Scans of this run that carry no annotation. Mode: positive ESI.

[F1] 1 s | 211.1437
91.0525 43
92.0206 15
93.0671 4
94.0416 18
95.0832 61
97.0226 70
98.0317 29
102.0283 16
105.0471 20
107.0768 14
108.0575 23
109.0372 20
109.0883 17
110.0872 22
111.0904 17
112.0671 20
113.1511 5
114.0887 27
115.0527 100
117.0702 14
118.0324 13
121.0940 16
122.0478 16
125.0554 36
126.0497 15
127.0323 17
128.0524 17
129.0493 8
130.9036 4
140.0486 49
142.0659 14
154.9173 12
168.0690 14
169.1082 17

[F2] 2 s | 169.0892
91.0432 100
96.0406 12
99.0714 39
100.0163 25
106.0475 47
109.0644 29
110.0902 8
125.0159 24
140.0418 45
141.0966 15

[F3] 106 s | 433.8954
105.0789 33
238.8918 33
247.9117 32
282.8734 53
283.0755 35
296.1541 41
296.9255 31
297.9312 44
298.8724 44
299.1506 29
310.9333 33
311.9410 35
315.9444 48
318.9216 37
328.8823 46
334.8983 100
336.9019 99
337.9076 29
338.9559 34
341.9282 80
349.9111 33
352.8876 48
362.8924 57
363.9487 35
364.7762 42
367.8971 60
372.9781 37
386.1096 35
386.9181 82
388.0636 35
394.8470 31
404.9182 52
409.1718 29
410.8739 51
419.3277 41
428.8911 92

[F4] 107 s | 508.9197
121.9598 32
123.9528 19
278.9593 8
279.9203 11
281.9082 7
297.9327 13
299.9159 16
315.9414 22
316.9492 9
317.9418 22
320.9506 18
338.9321 7
361.9803 8
373.9088 20
375.9225 21
390.9386 8
391.9177 63
392.9252 12
393.9154 37
394.9176 8
395.9211 9
403.9008 8
409.9250 100
410.9339 13
411.9208 70
412.9318 11
414.9360 39
415.9537 13
416.9340 24
434.9504 10
467.8911 8
485.8989 17
486.9381 7
487.9012 12
503.9329 11
508.9251 14

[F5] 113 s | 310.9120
309.1284 100

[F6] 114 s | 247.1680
94.0588 18
95.0486 6
96.0388 6
96.9915 4
97.0721 74
97.8723 3
97.9769 2
98.0772 52
100.0724 19
102.0840 4
109.1218 9
110.0798 9
111.0898 94
111.8790 5
112.0879 19
114.0853 8
116.0619 6
120.0255 6
124.0719 7
125.0479 6
125.1019 9
128.0855 14
129.0965 8
130.1055 12
132.0368 2
132.1019 8
143.1224 6
153.0632 5
154.1020 7
155.1216 9
247.1667 100

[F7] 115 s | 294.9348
129.0645 95
131.0853 100
260.0704 36
278.0758 50

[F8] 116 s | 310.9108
45.9314 15
103.0363 73
106.9458 53
109.1015 28
136.9704 53
264.0726 100
271.8600 18
274.0954 100
294.0839 75
309.2922 98

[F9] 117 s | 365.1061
98.0591 3
112.0544 2
125.0491 2
137.0107 3
140.1081 1
202.2592 1
262.1119 2
278.2897 1
278.9908 1
283.0737 3
319.0799 1
322.9537 2
348.0948 4
363.2296 4
365.1035 100

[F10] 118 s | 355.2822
96.0327 9
97.0245 12
100.0663 7
108.0525 3
112.0563 18
136.0636 37
140.9605 8
144.9462 4
149.0678 6
150.0726 6
166.9987 3
167.0896 7
222.0914 11
270.0924 7
282.8633 2
289.1349 11
311.1050 6
314.0500 6
325.6773 1
335.1151 10
337.1055 10
338.1141 8
352.2477 4
353.1277 9
353.2557 9
355.2787 100

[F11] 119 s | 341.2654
97.0462 4
108.0370 11
109.0709 6
110.0645 22
111.0421 10
114.0942 3
118.0919 8
126.0715 5
130.0804 15
132.8313 5
133.0404 8
137.0544 8
265.9957 3
266.0797 2
273.8954 8
275.1401 10
285.1152 6
300.1024 6
304.3403 4
324.3061 3
325.1116 7
325.2991 6
336.7983 7
339.1292 14
341.2621 100

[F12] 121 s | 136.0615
72.8831 20
110.0958 36
119.0280 39
123.0756 100
126.9227 14
136.0593 71

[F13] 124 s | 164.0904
92.0437 16
93.0257 78
94.0412 35
95.0679 52
97.0722 34
100.0695 44
101.0744 31
104.0458 100
105.0616 49
106.9833 10
107.0369 39
108.0416 79
109.0729 46
118.0443 92
120.0660 63
123.0684 52
124.0747 33
129.9888 25
130.1604 10
135.0815 30
144.0797 24
146.0641 67
147.0650 37
149.8631 6

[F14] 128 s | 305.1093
93.0490 3
96.0554 4
103.0448 2
104.0664 3
105.0805 3
108.0603 6
110.0632 9
110.9911 2
111.0826 4
113.0333 3
114.0458 3
116.0641 2
119.0558 2
120.0500 2
120.1043 2
122.0169 2
122.0666 7
123.0777 4
124.0851 6
126.0586 4
136.0756 3
148.0217 2
172.0550 2
227.0313 2
272.0716 2
277.1139 38
278.1107 7
278.2072 2
279.1123 2
286.0980 2
286.1806 2
287.0877 3
288.1362 5
289.0992 2
303.1376 4
305.1076 100

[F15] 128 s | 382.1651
94.0616 3
95.0706 3
98.9362 3
108.0466 11
113.0576 5
119.0298 4
120.0534 3
121.0496 11
122.0607 3
123.0681 3
125.0700 4
130.0459 3
136.0634 13
137.0630 5
152.0560 3
156.0694 4
159.0683 3
162.0889 3
172.0577 3
172.1310 3
217.0872 2
248.1122 4
249.1132 7
250.1282 10
252.1006 6
266.1206 3
267.0510 3
268.1006 6
318.0948 3
324.1719 3
349.1089 5
352.1893 3
363.1506 3
365.1259 4
380.1534 33
382.1653 100

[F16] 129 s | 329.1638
96.0739 3
106.0650 4
107.0514 4
108.0579 6
109.0697 9
110.0701 7
111.0882 4
112.0675 6
114.1165 4
116.0400 3
121.0522 7
122.1072 4
123.0652 6
124.0621 4
126.0503 7
128.0570 4
134.0847 3
139.1231 5
150.0663 7
158.0818 4
164.0852 7
267.1760 4
268.1590 4
269.0938 6
271.0960 4
279.1317 4
280.1351 5
281.1346 3
285.0678 4
295.0981 5
299.1049 3
300.1254 4
311.1384 6
312.0851 3
327.1576 12
329.1624 100

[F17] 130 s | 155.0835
79.0186 100
127.0795 58
136.0758 61

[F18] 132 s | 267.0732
94.0343 3
108.0454 2
109.0469 5
110.0585 2
119.0333 24
120.0324 3
133.0417 1
136.0598 100
137.0495 11

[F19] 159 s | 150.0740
94.0402 31
107.0567 38
108.0420 100
109.0436 37
110.0452 47
144.1434 34

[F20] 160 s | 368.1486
101.0543 5
102.0569 4
107.0606 6
108.0427 5
110.0517 6
111.0775 7
113.9735 5
119.0321 6
120.0393 4
136.0598 5
140.0258 4
150.0709 5
174.0433 3
174.1289 4
175.0750 4
234.0525 6
236.1193 6
250.9644 4
264.0244 4
268.0959 6
268.1883 4
270.0880 4
286.0434 4
291.2448 6
308.9068 6
310.9981 5
322.0275 4
333.0982 5
340.0279 7
342.1683 4
349.0405 5
352.2110 4
363.0450 4
366.1367 11
366.3584 5
368.1523 100

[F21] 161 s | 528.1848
119.0415 1
136.0610 64
137.0573 4
138.0603 1
265.1136 1
268.1036 100
268.8461 2
269.1058 15
270.0963 3
270.9156 1
271.1434 1
273.0999 1
285.0605 2
286.9737 1
313.1656 1
354.0853 1
389.0809 1

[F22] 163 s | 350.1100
97.0214 3
107.0034 6
110.0644 5
111.1531 2
112.0371 7
119.0429 6
124.0740 5
126.0519 7
133.0588 4
134.0793 6
172.0709 4
173.0677 10
218.0709 7
252.2101 2
260.0959 4
287.0441 3
288.1388 6
291.1452 9
301.0124 8
303.0357 5
304.1396 2
327.1623 4
328.7343 3
331.1859 1
332.1567 2
334.1412 3
335.0315 2
345.0234 1
348.0776 1
348.2458 2
350.1078 100

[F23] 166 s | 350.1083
100.9800 43
107.0521 65
110.0438 51
110.9851 54
127.0690 29
127.1465 42
129.0185 18
137.0802 49
144.0491 31
145.0490 48
151.1104 54
160.0532 45
172.1028 100
173.0662 79
173.2114 26
188.0458 67
206.0147 43
208.0715 54
217.0835 25
218.0612 36
256.0577 38
268.0819 48
278.0168 27
285.1393 48
292.0030 51
311.0471 45
312.1606 36
316.1287 38
333.2860 70
348.2081 21
348.3864 29

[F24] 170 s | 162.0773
89.1032 8
91.0265 19
101.0152 6
103.0711 19
104.9789 6
105.0688 100
109.0489 22
118.0546 25
119.0344 22
120.0438 19
135.0951 12

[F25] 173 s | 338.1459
95.0453 13
100.0684 28
103.0480 15
107.0476 18
108.0418 12
110.0549 14
112.0411 17
118.9989 14
120.0368 12
121.0676 12
126.0557 13
130.0672 43
136.0627 44
137.0714 14
146.0601 42
151.0903 10
160.9601 20
162.0821 39
174.0534 45
175.0536 23
197.2210 13
212.8938 14
258.1058 16
262.1608 12
271.0250 13
273.0760 17
276.2132 13
286.1120 15
291.0572 14
297.0298 15
302.1051 12
312.1497 13
321.2800 13
322.0834 14
336.1151 12
338.1424 100

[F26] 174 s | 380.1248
96.0265 83
113.0378 83
119.0343 63
122.0597 53
125.0681 50
129.0247 59
130.0588 77
137.0333 38
164.0459 48
174.0690 89
202.0700 100
248.0771 34
249.1219 42
258.0753 47
268.0685 50
269.1219 94
271.0720 42
271.9860 67
275.0217 44
282.0421 78
282.9673 44
283.2088 44
294.0630 66
298.1189 47
313.1515 59
320.0590 66
324.0677 33
337.0478 41
347.0883 83
350.0160 52
350.1493 36
353.1974 38
362.2006 47
363.0369 72
364.3099 55
378.1362 91

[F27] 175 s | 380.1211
96.0474 12
98.0876 27
99.0868 14
103.0550 15
107.0850 20
109.0336 11
113.0726 16
130.0641 15
131.0744 13
138.0745 12
140.0965 16
174.0683 10
195.2227 10
248.0768 11
261.1402 13
263.0756 10
264.0436 15
271.1591 13
280.9991 16
286.1371 16
300.1252 11
305.1107 9
306.0577 16
308.0288 11
318.0934 12
330.0839 10
334.0598 14
336.0783 16
338.0345 11
338.9916 16
349.0348 18
352.0009 14
361.2017 15
363.0706 20
378.1576 9
380.1204 100

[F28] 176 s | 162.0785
86.0650 12
91.0299 15
100.0727 12
101.0742 19
105.0653 100
108.0528 13
118.0598 7
120.0513 22
121.0413 16
122.0893 15
132.0397 12
133.0711 18
135.0645 27

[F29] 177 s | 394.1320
98.0259 7
104.0433 8
110.0671 6
121.0689 5
122.0735 10
136.0510 14
137.0385 7
214.0845 9
241.0745 10
254.0024 9
260.0993 9
262.0999 100
263.0876 28
264.0757 14
270.1393 9
275.2509 11
278.0079 12
280.9435 10
302.1116 5
311.0455 5
312.0698 11
317.2023 9
325.9448 8
326.9866 6
327.9778 7
329.0896 5
333.9810 6
338.1624 9
341.1649 9
359.1612 10
369.0187 10
377.1468 6
381.0848 8
381.4319 6
392.0951 11
394.1379 49

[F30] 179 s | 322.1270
97.0803 5
101.0545 6
103.9383 3
104.0448 6
105.0627 3
108.0445 11
108.9935 3
109.0655 5
110.0288 5
113.0735 6
115.0642 7
130.0588 6
131.0765 7
132.0788 16
140.0681 4
144.0170 8
146.0639 6
160.0621 5
178.0513 7
277.1118 6
279.0800 7
280.1034 5
281.0393 3
282.0194 6
283.0728 3
287.0717 4
292.0888 6
302.1106 11
304.0986 7
304.7010 5
306.0923 6
307.1411 5
307.2662 4
320.1411 17
320.3943 4
322.1258 100

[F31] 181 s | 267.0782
92.0229 1
94.0378 9
99.0418 5
106.0611 5
106.9569 1
107.0732 1
109.0652 4
110.0339 6
110.9911 3
119.0276 10
121.0456 9
122.0686 5
123.0598 5
124.0464 4
129.0256 2
135.9313 3
136.0598 100
136.8268 3
137.0473 16
138.0583 1
248.9876 2
255.0632 4
265.1022 7

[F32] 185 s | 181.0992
91.0500 51
94.0455 49
97.9673 100
105.0699 48
106.0612 23
107.0520 49
107.1000 39
111.0538 45
111.9860 52
121.0991 56
123.0649 37
125.0723 45
136.0672 92
164.0606 45

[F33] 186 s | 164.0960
86.0619 8
92.0214 10
93.0295 9
94.0376 43
95.8937 4
97.0434 7
100.0759 31
103.0457 10
105.0079 2
105.0685 96
107.0296 9
107.1077 15
108.0404 18
108.1145 5
119.0418 11
120.0402 46
120.1273 2
121.0498 100
122.0421 5
123.0607 11
126.0969 3
133.1084 6
134.0565 18
148.0855 7
149.0368 5
149.1174 11
150.0788 9
152.0766 7
162.0891 8
164.0931 58

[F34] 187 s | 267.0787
96.0385 4
99.0244 6
103.0500 8
104.0389 4
106.0576 5
107.0673 9
115.0320 6
119.0327 4
120.0758 7
121.0480 3
124.0436 6
136.0609 100
137.0513 6
137.8273 1
149.0518 6
152.0650 7
249.1612 5
265.0874 12

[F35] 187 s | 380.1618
97.0622 11
102.9291 6
106.0949 10
108.0589 10
108.9809 5
113.0790 8
114.0400 6
116.0104 6
121.0468 5
127.0842 8
134.9575 9
136.0539 5
146.0967 8
149.1053 7
168.0735 7
188.1321 5
223.9469 7
248.1077 6
268.1050 7
276.0190 10
276.1320 9
291.0847 6
296.1287 8
303.0115 6
308.9961 7
314.1512 6
317.0912 7
319.0545 5
333.1251 6
338.9854 6
341.0504 5
356.9861 11
360.1767 8
363.0561 8
378.1700 12
380.1620 100

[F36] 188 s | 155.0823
91.0494 27
98.0570 100
107.0630 31
108.0560 36
109.0414 31
115.9721 8
119.0606 20
127.0830 64
128.0614 11

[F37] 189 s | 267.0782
93.8771 3
95.0728 14
102.0463 27
103.0512 27
107.0702 21
108.0469 15
109.0525 25
116.0524 13
119.0352 66
120.0597 9
123.0776 9
127.0384 14
133.0748 10
136.0585 100
137.0481 15
153.1482 7
165.1353 12
203.0721 21
218.1318 13
248.1185 17
252.1095 2
265.1262 14

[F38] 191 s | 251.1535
91.0529 6
93.0398 30
95.0730 5
102.0512 8
105.0629 16
107.0510 8
108.0746 9
109.0434 5
109.1166 8
110.0684 100
111.0535 11
115.9570 13
120.0531 15
121.8506 5
122.0747 11
123.0761 9
125.0290 7
133.0537 9
138.0575 5
139.0927 8
166.0596 6
174.0492 8
234.0997 8

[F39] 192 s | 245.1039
97.0812 4
98.0532 20
98.9448 3
101.0632 2
103.0481 5
105.0684 2
107.0752 3
108.1050 3
110.0581 2
110.1089 3
111.0389 2
112.0299 2
112.1029 3
117.0607 2
118.0624 1
120.0788 6
121.0232 3
124.0724 4
125.0691 100
126.0759 6
127.0758 5
127.9676 3
130.0655 3
132.0428 3
135.0805 2
143.0757 2
147.0895 3
153.1009 2
154.0867 2
158.0253 2
181.1035 17
210.0495 3

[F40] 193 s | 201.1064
92.0423 9
93.0643 13
95.0731 11
95.9880 4
100.0735 17
102.0471 15
103.0532 58
104.0538 7
107.0457 9
111.0346 11
112.0325 8
115.0635 15
116.0581 10
117.0519 8
118.0835 9
119.0570 10
125.0637 8
127.0844 5
128.0310 10
130.0641 100
130.1506 5
131.0643 18
132.0679 7
133.9235 2
135.1705 2
137.1202 8
142.0632 18
144.0806 11
157.0672 6
157.9920 6
158.0770 8
159.0967 7

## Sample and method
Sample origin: Bacteria (unidentified marine isolate)
Mass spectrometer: micrOTOF-Q II
Preparation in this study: Cultures in A1 liquid medium extracted with ethyl acetate; reverse phase C18 LC-MS on micrOTOF-Q II, electrospray positive mode.
Sample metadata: insecticidal activity class: C; medium: A1 liquid medium; material: bacterial culture extract; method: C18 reverse phase, ESI positive, micrOTOF-Q II; extract: ethyl acetate
Project: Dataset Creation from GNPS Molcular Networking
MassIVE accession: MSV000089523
